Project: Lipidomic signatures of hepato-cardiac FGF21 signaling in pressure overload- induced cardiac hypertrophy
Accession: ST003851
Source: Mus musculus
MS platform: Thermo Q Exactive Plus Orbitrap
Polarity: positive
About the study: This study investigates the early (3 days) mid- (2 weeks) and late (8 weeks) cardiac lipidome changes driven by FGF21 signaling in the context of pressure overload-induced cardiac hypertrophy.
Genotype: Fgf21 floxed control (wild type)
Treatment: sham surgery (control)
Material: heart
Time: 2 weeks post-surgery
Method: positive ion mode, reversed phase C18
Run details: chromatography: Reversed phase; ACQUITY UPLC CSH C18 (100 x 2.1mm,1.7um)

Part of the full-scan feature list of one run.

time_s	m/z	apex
351	195.1223	1.6e5
351	562.5188	1.6e5
351	345.6032	1.5e5
351	625.5871	1.2e5
352	778.5376	7.1e5
352	1034.7962	4.1e5
352	846.5985	3.1e5
352	526.2921	1.1e5
352	895.5286	7.9e4
353	613.5185	6.4e5
353	718.5380	5.5e5
353	890.5747	3.3e5
353	866.5895	2.5e5
353	873.5466	1.8e5
353	389.3960	1.3e5
353	905.5927	7.7e4
353	162.1273	7.6e4
353	627.5342	2.3e5
353	887.5620	7.8e4
354	781.5423	4.0e5
354	394.2862	1.5e5
354	872.6272	1.4e5
354	772.4891	8.6e4
355	184.0730	1.3e6
355	525.0452	7.6e5
355	787.0626	5.7e5
355	394.0354	2.0e5
355	904.5903	1.4e5
355	781.8459	7.2e4
356	760.5853	2.6e5
356	836.5566	2.4e5
356	811.5300	1.7e5
356	195.1223	1.5e5
356	169.0856	1.3e5
356	599.5030	9.9e4
356	251.1847	7.3e4
357	760.5647	2.9e5
357	790.5568	2.4e5
357	195.7661	1.8e5
357	1195.3308	1.7e5
